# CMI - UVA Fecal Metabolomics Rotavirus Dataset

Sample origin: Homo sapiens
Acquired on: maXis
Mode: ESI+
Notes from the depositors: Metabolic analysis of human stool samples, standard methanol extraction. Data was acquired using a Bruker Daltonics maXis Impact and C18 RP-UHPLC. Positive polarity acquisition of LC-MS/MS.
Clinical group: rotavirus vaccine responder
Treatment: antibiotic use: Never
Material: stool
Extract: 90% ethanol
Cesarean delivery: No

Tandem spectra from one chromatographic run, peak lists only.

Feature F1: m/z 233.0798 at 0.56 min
[233.0814, 100.0]
[144.9591, 20.3]
[86.0978, 17.4]
[100.9654, 16.2]
[190.9708, 15.2]
[208.9808, 15.0]
[188.1314, 14.4]
[198.1135, 13.2]
[215.0207, 10.8]
[125.9851, 10.5]
[223.0581, 8.8]
[165.0616, 8.6]
[216.1395, 8.4]
[192.9535, 7.8]

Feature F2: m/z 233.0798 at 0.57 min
[233.0784, 100.0]
[162.9715, 24.1]
[208.9769, 19.0]
[132.1019, 16.5]
[86.0950, 14.7]
[84.9581, 12.7]
[181.0381, 10.9]
[86.0584, 10.7]
[113.9669, 10.6]
[157.9902, 10.3]
[190.9684, 10.0]
[165.0000, 9.4]
[180.9790, 9.2]
[118.0872, 8.5]

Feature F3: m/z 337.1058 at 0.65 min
[337.1070, 100.0]
[209.0261, 10.9]
[196.0077, 10.1]
[272.1224, 9.7]
[197.9953, 8.6]
[273.1060, 8.6]
[176.1194, 8.2]
[221.1254, 8.0]
[166.0877, 7.8]
[146.9948, 7.4]
[165.0009, 7.4]
[221.9440, 7.2]
[232.9995, 7.0]
[115.0101, 6.6]

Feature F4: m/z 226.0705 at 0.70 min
[149.0606, 100.0]
[226.0730, 39.2]
[105.0339, 19.0]
[84.9608, 9.6]
[184.9886, 9.4]
[151.0635, 9.2]
[183.9713, 8.8]
[211.0874, 8.6]
[148.0891, 7.8]
[151.1148, 7.8]
[109.1026, 6.9]
[153.0548, 6.9]
[116.9257, 6.7]
[156.9965, 6.7]

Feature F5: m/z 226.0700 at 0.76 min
[149.0595, 100.0]
[167.0710, 55.7]
[226.0704, 47.8]
[105.0347, 22.5]
[148.0401, 19.8]
[179.9803, 19.1]
[211.0934, 18.1]
[84.9624, 16.6]
[99.0789, 16.1]
[123.0801, 16.1]
[110.9756, 12.9]
[90.9055, 12.6]
[192.1090, 12.6]
[177.0519, 12.4]

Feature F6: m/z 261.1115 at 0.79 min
[246.1337, 100.0]
[200.1307, 44.1]
[261.1118, 25.6]
[228.1216, 18.6]
[218.1387, 16.2]
[86.0966, 11.1]
[87.0308, 6.0]
[191.0269, 6.0]
[144.0987, 5.3]
[144.0696, 4.8]
[182.1228, 4.7]
[131.0571, 4.7]
[116.1060, 4.5]
[171.0050, 4.3]

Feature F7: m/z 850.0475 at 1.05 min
[808.0068, 100.0]
[675.9802, 22.4]
[809.0027, 21.1]
[543.9604, 12.4]
[563.9656, 10.1]
[850.0500, 7.5]
[319.9321, 7.1]
[245.9381, 6.8]
[810.0447, 6.7]
[431.9410, 5.2]
[337.9430, 5.1]
[299.9261, 4.6]
[411.9537, 4.3]
[342.9158, 4.2]

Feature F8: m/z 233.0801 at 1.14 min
[233.0812, 100.0]
[84.9632, 28.3]
[100.9690, 24.1]
[163.0260, 16.9]
[144.9553, 15.7]
[174.9925, 13.5]
[162.0128, 11.8]
[102.9653, 10.6]
[128.9872, 10.4]
[97.9915, 10.0]
[183.0233, 9.8]
[152.0501, 9.2]
[207.0558, 8.8]
[180.9843, 8.2]

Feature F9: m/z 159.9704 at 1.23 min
[159.9725, 100.0]
[141.9583, 52.2]
[113.9648, 44.0]
[84.9586, 35.5]
[97.9664, 30.7]
[118.9446, 26.6]
[132.9811, 19.1]
[98.9837, 13.6]
[97.8729, 10.9]
[100.9325, 9.6]
[101.0798, 9.6]
[151.0346, 9.6]
[141.9189, 9.2]
[144.0000, 7.5]

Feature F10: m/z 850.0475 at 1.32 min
[807.9995, 100.0]
[245.9384, 16.9]
[809.0123, 16.0]
[563.9682, 12.3]
[675.9939, 10.8]
[248.9219, 9.3]
[850.0514, 7.2]
[246.9284, 7.0]
[212.9169, 6.6]
[676.9889, 6.3]
[247.9283, 6.0]
[656.9743, 5.9]
[228.9134, 5.5]
[809.9890, 5.1]

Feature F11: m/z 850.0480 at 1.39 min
[808.0064, 100.0]
[808.9985, 16.5]
[675.9816, 12.6]
[248.9169, 8.3]
[227.9258, 7.5]
[563.9642, 7.2]
[359.9496, 6.4]
[244.9263, 6.3]
[232.9238, 6.1]
[245.9375, 6.0]
[243.9425, 5.5]
[451.9588, 5.0]
[810.0104, 4.9]
[174.9890, 4.3]

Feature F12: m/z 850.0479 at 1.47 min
[808.0051, 100.0]
[809.0026, 20.3]
[319.9351, 13.8]
[675.9790, 10.6]
[212.9193, 9.9]
[563.9631, 9.1]
[543.9648, 8.7]
[175.9894, 8.3]
[523.9709, 7.7]
[807.8976, 6.7]
[583.9576, 6.5]
[537.6343, 6.4]
[693.9994, 6.2]
[155.9803, 5.8]

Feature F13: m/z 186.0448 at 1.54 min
[84.9618, 100.0]
[130.0288, 30.0]
[113.9631, 29.2]
[116.9678, 28.0]
[125.9904, 21.6]
[128.9648, 16.8]
[163.9460, 16.0]
[167.0262, 16.0]
[125.0234, 15.2]
[95.9715, 14.8]
[126.9512, 14.8]
[151.0104, 14.4]
[169.0878, 14.4]
[143.9991, 13.6]

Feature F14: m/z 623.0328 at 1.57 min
[623.0352, 100.0]
[245.9371, 91.1]
[540.0059, 61.7]
[212.9151, 53.1]
[248.9218, 48.4]
[254.9321, 41.1]
[477.9816, 36.4]
[227.9263, 35.4]
[291.9375, 33.8]
[311.9446, 31.3]
[267.9391, 31.0]
[393.9732, 31.0]
[228.9112, 30.1]
[331.9569, 29.1]

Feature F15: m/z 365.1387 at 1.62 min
[365.1376, 100.0]
[257.9266, 12.4]
[84.0794, 11.6]
[201.0912, 11.6]
[126.0555, 11.3]
[230.9745, 10.7]
[245.8931, 10.7]
[329.1818, 10.7]
[320.9853, 10.5]
[296.8919, 9.6]
[210.0719, 9.4]
[227.0609, 9.4]
[228.8779, 9.4]
[277.0295, 8.3]

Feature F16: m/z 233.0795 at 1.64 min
[233.0789, 100.0]
[84.9589, 56.7]
[162.9724, 27.6]
[193.0043, 26.7]
[144.9599, 25.8]
[125.9873, 23.7]
[131.0034, 14.3]
[100.9671, 13.1]
[118.9401, 12.2]
[206.9967, 11.5]
[167.9448, 11.0]
[162.0142, 9.6]
[130.9832, 9.1]
[97.9936, 8.9]

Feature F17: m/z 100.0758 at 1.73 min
[100.0763, 100.0]
[99.0920, 11.5]
[98.9847, 10.9]

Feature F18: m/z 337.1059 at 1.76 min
[337.1038, 100.0]
[164.9882, 10.7]
[193.0021, 9.0]
[249.0533, 8.6]
[181.0819, 8.3]
[241.9668, 7.8]
[198.1188, 7.4]
[282.1915, 7.4]
[221.0372, 7.1]
[209.0340, 6.9]
[277.1352, 6.9]
[97.0994, 6.4]
[162.8372, 6.1]
[285.0579, 6.1]

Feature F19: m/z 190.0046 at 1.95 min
[84.9600, 100.0]
[125.9851, 34.1]
[143.9988, 22.6]
[144.9630, 14.8]
[164.9859, 13.0]
[102.9708, 12.5]
[142.9865, 11.7]
[173.0896, 11.5]
[174.9962, 10.9]
[109.0670, 10.7]
[179.0404, 10.7]
[163.0349, 9.9]
[114.9500, 9.4]
[161.0125, 9.4]

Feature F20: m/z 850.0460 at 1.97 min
[808.0069, 100.0]
[809.0118, 21.2]
[675.9762, 18.4]
[245.9380, 12.9]
[850.0506, 12.5]
[227.9286, 11.1]
[543.9704, 10.1]
[359.9484, 8.0]
[360.6838, 6.6]
[563.9735, 6.4]
[807.9249, 6.3]
[299.9277, 5.7]
[248.9149, 5.5]
[635.9937, 5.5]

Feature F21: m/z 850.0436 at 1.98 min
[808.0024, 100.0]
[808.9996, 18.3]
[248.9163, 16.9]
[245.9360, 16.5]
[247.9305, 16.0]
[212.9151, 13.9]
[675.9792, 11.5]
[227.9357, 10.3]
[246.9219, 9.5]
[228.9105, 9.0]
[175.9898, 8.7]
[850.0322, 8.7]
[149.9514, 7.5]
[153.0020, 7.5]

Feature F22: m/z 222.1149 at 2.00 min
[176.1081, 100.0]
[136.9545, 73.7]
[193.0011, 50.8]
[119.0742, 39.3]
[118.9427, 37.4]
[183.0198, 37.0]
[131.0068, 31.3]
[179.0034, 30.9]
[163.0296, 30.2]
[146.9953, 29.8]
[222.1147, 29.8]
[84.9593, 25.6]
[128.9860, 22.5]
[118.9200, 20.6]

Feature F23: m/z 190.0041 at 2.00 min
[84.9609, 100.0]
[144.0025, 15.9]
[144.1078, 11.7]
[156.0439, 10.7]
[156.0667, 10.5]
[116.9640, 10.1]
[162.9649, 9.0]
[85.0631, 8.2]
[144.9594, 8.2]
[145.0389, 8.0]
[170.9778, 8.0]
[121.9737, 7.6]
[125.9828, 7.6]
[96.9365, 6.9]

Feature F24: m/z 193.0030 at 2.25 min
[164.9854, 100.0]
[193.0023, 85.9]
[147.0003, 53.2]
[165.0072, 51.9]
[174.9895, 37.1]
[84.9616, 36.8]
[148.9839, 32.8]
[130.9631, 28.4]
[183.0145, 28.4]
[88.9521, 21.4]
[164.9587, 16.1]
[112.0300, 14.4]
[174.9693, 14.1]
[106.9923, 13.7]

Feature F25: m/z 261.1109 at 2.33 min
[261.1124, 100.0]
[156.1002, 19.0]
[242.1371, 12.7]
[201.0085, 11.6]
[206.9812, 11.6]
[114.0573, 11.3]
[153.0133, 11.1]
[179.0038, 11.1]
[131.0052, 10.8]
[208.0037, 10.8]
[175.0434, 10.3]
[118.9050, 10.0]
[118.9996, 9.5]
[160.9895, 9.5]

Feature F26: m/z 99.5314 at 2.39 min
[85.0243, 100.0]
[88.0202, 91.1]

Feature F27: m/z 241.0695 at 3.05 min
[241.0711, 100.0]
[159.0740, 40.2]
[123.0793, 36.2]
[162.0298, 33.2]
[183.1401, 32.8]
[137.1013, 26.9]
[149.0997, 25.8]
[225.1122, 22.5]
[181.0496, 22.1]
[121.1052, 19.6]
[198.1153, 18.4]
[161.0647, 17.7]
[217.0337, 17.3]
[99.0439, 17.0]

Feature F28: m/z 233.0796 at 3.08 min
[233.0791, 100.0]
[222.8833, 9.9]
[197.1262, 7.7]
[95.0594, 7.5]
[85.0545, 7.2]
[86.0978, 7.2]
[91.0536, 7.0]
[132.9265, 7.0]
[217.1087, 7.0]
[160.0441, 6.5]
[194.9944, 6.3]
[126.0657, 5.9]
[98.0631, 5.7]
[188.1102, 5.7]

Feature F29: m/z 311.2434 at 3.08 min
[85.0305, 100.0]
[311.2399, 53.1]
[309.1648, 40.3]
[112.0859, 39.0]
[293.2143, 37.5]
[93.0722, 31.0]
[273.1887, 28.0]
[105.0311, 21.9]
[275.1960, 20.9]
[309.2198, 20.2]
[149.0636, 19.7]
[81.0739, 19.4]
[81.0569, 19.1]
[213.1175, 17.6]

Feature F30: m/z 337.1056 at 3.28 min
[337.1074, 100.0]
[335.2170, 9.7]
[111.0789, 8.9]
[176.0732, 8.6]
[197.0572, 8.5]
[95.0849, 8.2]
[137.0931, 7.1]
[120.0801, 6.9]
[335.1545, 6.8]
[130.0689, 6.4]
[293.2018, 5.3]
[289.1447, 5.0]
[163.1118, 4.9]
[175.0684, 4.9]

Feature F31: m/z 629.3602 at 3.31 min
[531.3947, 100.0]
[532.3967, 89.4]
[549.4038, 68.0]
[550.4019, 38.8]
[175.1201, 32.4]
[177.1136, 29.2]
[89.0587, 23.7]
[165.0919, 21.5]
[133.0874, 21.2]
[181.0500, 20.2]
[197.1302, 19.9]
[210.0878, 19.9]
[417.1630, 18.3]
[187.0447, 17.6]

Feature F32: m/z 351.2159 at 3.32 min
[351.2181, 100.0]
[349.2054, 30.9]
[95.0867, 6.5]
[307.2102, 6.4]
[333.2093, 5.1]
[109.1105, 4.6]
[157.1026, 4.5]
[160.9958, 4.3]
[109.0664, 4.0]
[199.0626, 3.7]
[341.1855, 3.6]
[111.0956, 3.5]
[75.0285, 3.3]
[349.1390, 3.3]

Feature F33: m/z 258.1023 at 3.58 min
[163.0768, 100.0]
[105.0331, 85.2]
[179.0023, 46.4]
[164.0798, 45.0]
[197.0126, 35.1]
[215.0244, 28.8]
[160.9914, 27.8]
[106.0362, 22.5]
[197.0843, 20.4]
[117.0926, 15.6]
[258.1023, 11.1]
[118.0968, 8.8]
[206.0898, 6.7]
[77.0398, 6.4]

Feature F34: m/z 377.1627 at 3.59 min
[258.1026, 100.0]
[160.9926, 14.2]
[197.0136, 13.8]
[179.0010, 12.3]
[215.0233, 10.4]
[197.0843, 8.5]
[206.0896, 6.0]
[259.1050, 5.3]
[295.0860, 5.3]
[105.0330, 4.6]

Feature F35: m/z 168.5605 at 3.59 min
[105.0343, 100.0]
[115.0070, 15.6]
[112.9923, 12.4]
[157.0530, 10.2]
[166.0575, 8.1]
[95.0519, 5.6]
[126.0509, 5.0]
[98.9753, 4.9]
[110.9750, 4.7]

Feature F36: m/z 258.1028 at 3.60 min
[105.0335, 100.0]
[163.0767, 93.6]
[164.0794, 84.0]
[197.0853, 36.6]
[197.0126, 35.0]
[258.1002, 34.0]
[160.9918, 33.5]
[215.0232, 33.2]
[179.0021, 32.8]
[106.0379, 27.6]
[145.0695, 21.0]
[117.0920, 20.4]
[206.0883, 15.8]
[118.0953, 14.3]

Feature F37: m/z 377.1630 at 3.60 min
[258.1025, 100.0]
[160.9915, 19.3]
[179.0022, 15.4]
[197.0137, 13.4]
[197.0853, 11.6]
[295.0843, 8.3]
[259.1036, 7.5]
[105.0335, 6.6]
[215.0228, 5.8]
[313.0964, 5.2]
[206.0900, 4.0]

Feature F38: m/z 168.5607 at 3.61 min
[105.0337, 100.0]
[157.0541, 17.5]
[109.1030, 9.9]
[112.9893, 8.7]
[79.0555, 8.6]
[115.0059, 8.3]
[166.0585, 7.5]
[147.0362, 6.8]
[148.9887, 6.3]
[81.0703, 6.2]
[96.0620, 6.2]
[139.1245, 6.2]
[160.9527, 6.2]
[106.0419, 5.9]

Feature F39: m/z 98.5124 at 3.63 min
[96.0090, 100.0]
[95.0104, 39.8]
[86.9797, 37.5]
[85.0201, 33.6]
[94.0262, 26.6]

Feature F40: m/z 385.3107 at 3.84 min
[385.3141, 100.0]
[85.0298, 26.4]
[159.1167, 23.4]
[173.1345, 23.4]
[213.1643, 22.9]
[109.1023, 22.0]
[145.1015, 21.7]
[119.0846, 19.8]
[133.1018, 19.8]
[95.0862, 18.5]
[253.1947, 17.7]
[171.1208, 16.8]
[149.1325, 16.5]
[81.0693, 16.2]

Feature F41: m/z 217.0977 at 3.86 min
[217.1001, 100.0]
[193.0045, 17.5]
[185.0569, 14.9]
[179.0081, 13.5]
[196.0819, 13.2]
[159.0707, 13.0]
[100.9690, 12.4]
[147.9228, 11.8]
[145.0161, 11.0]
[203.0996, 11.0]
[147.0797, 10.1]
[160.9916, 10.1]
[180.9948, 10.1]
[117.9555, 9.9]

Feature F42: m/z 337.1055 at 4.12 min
[337.1087, 100.0]
[335.2104, 8.9]
[320.2120, 5.8]
[149.0663, 5.4]
[201.1701, 5.2]
[239.1211, 5.1]
[265.0628, 4.7]
[168.1332, 4.6]
[123.1145, 4.2]
[149.9644, 4.2]
[263.2405, 4.2]
[123.0400, 4.0]
[118.0643, 3.9]
[81.0720, 3.8]

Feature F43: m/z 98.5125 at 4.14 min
[87.0037, 100.0]
[86.0065, 67.5]
[97.0051, 41.7]
[88.0053, 37.5]
[77.9968, 25.8]

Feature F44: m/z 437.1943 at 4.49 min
[437.1924, 100.0]
[97.0663, 8.6]
[435.2573, 8.2]
[133.1010, 4.9]
[435.3380, 4.8]
[269.1417, 4.5]
[394.2339, 4.3]
[119.0850, 4.0]
[205.1607, 3.8]
[217.1956, 3.8]
[435.3139, 3.5]
[137.0864, 3.4]
[282.0566, 3.4]
[83.0841, 3.3]

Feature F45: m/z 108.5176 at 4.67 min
[87.0037, 100.0]
[96.0077, 72.4]
[105.0162, 60.3]
[81.0667, 25.6]
[86.0069, 21.8]
[95.0167, 21.8]
[97.9916, 19.2]
[99.9482, 14.7]
[100.9559, 14.7]

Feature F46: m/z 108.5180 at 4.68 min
[87.0023, 100.0]
[96.0118, 63.8]
[78.0000, 46.4]
[98.0125, 20.4]
[95.0096, 17.9]
[97.9644, 14.3]

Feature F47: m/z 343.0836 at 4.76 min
[105.0337, 100.0]
[149.0607, 63.2]
[283.0290, 20.0]
[285.0276, 16.0]
[77.0381, 10.9]
[267.0176, 7.9]
[106.0383, 7.1]
[265.0149, 5.3]
[287.0217, 5.1]
[95.0504, 4.6]

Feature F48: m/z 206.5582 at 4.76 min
[105.0341, 100.0]
[197.0136, 17.8]
[179.0024, 12.8]
[81.0345, 9.8]
[77.0375, 6.8]
[132.9733, 4.8]
[106.0395, 4.4]
[160.9944, 4.1]
[197.2312, 4.1]

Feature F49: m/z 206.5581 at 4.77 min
[105.0340, 100.0]
[77.0386, 39.5]
[197.0138, 32.4]
[160.9930, 24.4]
[178.9990, 24.4]
[180.0075, 10.7]
[149.0951, 9.3]
[150.9801, 8.8]
[117.0000, 8.5]
[106.0182, 7.6]
[182.9984, 7.5]
[195.0422, 7.5]
[83.0845, 7.1]
[204.0567, 6.8]

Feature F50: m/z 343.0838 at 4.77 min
[105.0339, 100.0]
[149.0607, 55.4]
[283.0277, 26.6]
[77.0383, 15.6]
[285.0288, 15.3]
[150.0638, 8.3]
[163.0749, 8.3]
[265.0118, 7.5]
[267.0236, 7.3]
[284.0311, 6.9]
[106.0371, 4.8]
[287.0223, 4.2]

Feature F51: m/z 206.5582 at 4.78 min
[105.0337, 100.0]
[179.0015, 24.3]
[197.0140, 22.4]
[195.0501, 14.2]
[106.0371, 13.0]
[160.9907, 12.5]
[77.0385, 10.1]
[95.0511, 10.1]
[105.0723, 4.6]

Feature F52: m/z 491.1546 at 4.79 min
[334.0979, 100.0]
[105.0330, 28.9]
[149.0602, 20.9]
[197.0143, 10.7]
[160.9892, 10.3]
[475.1126, 9.1]
[335.0999, 9.0]
[179.0037, 8.8]
[215.0234, 7.1]
[335.1684, 5.6]

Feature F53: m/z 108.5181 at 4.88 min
[87.0054, 100.0]
[86.0011, 23.9]
[84.0143, 22.6]
[95.0120, 17.3]
[96.0091, 17.3]
[85.0084, 16.9]
[96.0328, 16.1]
[98.0136, 13.6]
[90.9478, 12.8]

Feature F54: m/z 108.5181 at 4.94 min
[87.0043, 100.0]
[96.0106, 53.4]
[97.0282, 20.8]
[105.0430, 17.1]
[106.0176, 15.8]
[97.0105, 15.1]
[85.0229, 14.8]
[95.0335, 11.7]
[98.8567, 8.1]

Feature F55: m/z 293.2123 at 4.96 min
[293.2143, 100.0]
[151.1132, 81.9]
[99.0801, 15.9]
[152.1157, 11.3]
[149.0963, 8.0]
[275.2000, 7.8]
[83.0856, 7.5]
[95.0503, 6.8]
[161.0986, 5.2]
[147.1208, 4.6]
[177.1296, 4.5]
[179.1010, 4.3]
[291.1794, 4.3]
[150.0821, 3.9]

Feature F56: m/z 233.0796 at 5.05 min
[233.0813, 100.0]
[101.0238, 17.7]
[185.0155, 14.4]
[138.0477, 11.2]
[155.0054, 11.2]
[179.0230, 11.2]
[111.9749, 11.0]
[197.0109, 11.0]
[181.0334, 10.7]
[203.8672, 10.4]
[190.1670, 9.1]
[210.0190, 8.0]
[131.9879, 7.2]
[164.9754, 7.0]

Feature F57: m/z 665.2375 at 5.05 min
[351.1211, 100.0]
[337.1053, 99.2]
[352.1234, 44.5]
[338.1073, 12.4]
[89.0599, 8.5]
[144.0764, 8.4]
[133.0874, 7.1]
[351.0877, 7.0]
[135.1156, 6.1]
[191.7710, 5.9]
[336.2144, 5.7]
[407.0682, 5.7]
[177.1136, 5.3]
[339.1187, 5.3]

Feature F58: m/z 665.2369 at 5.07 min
[351.1216, 100.0]
[337.1048, 78.0]
[352.1252, 31.2]
[338.1086, 20.3]
[89.0593, 9.6]
[351.1725, 5.6]
[661.4546, 5.2]
[133.0909, 4.8]
[102.0737, 4.5]
[254.1420, 4.5]
[177.1101, 4.1]

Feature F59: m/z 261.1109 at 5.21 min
[261.1125, 100.0]
[128.0830, 12.9]
[239.9709, 12.6]
[203.0349, 12.2]
[185.0807, 11.6]
[103.0512, 11.2]
[117.0036, 11.2]
[171.0588, 11.2]
[149.0155, 10.2]
[217.0470, 9.9]
[247.8579, 9.2]
[156.1002, 8.8]
[198.0197, 8.8]
[128.9642, 8.2]

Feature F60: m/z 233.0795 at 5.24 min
[233.0824, 100.0]
[98.1116, 12.8]
[105.0312, 12.6]
[158.0509, 12.3]
[96.9955, 11.1]
[130.9861, 11.1]
[148.1120, 10.8]
[172.9126, 9.3]
[189.9773, 9.0]
[135.9258, 8.8]
[145.0684, 8.8]
[137.1328, 8.3]
[172.0396, 8.3]
[112.9931, 8.0]
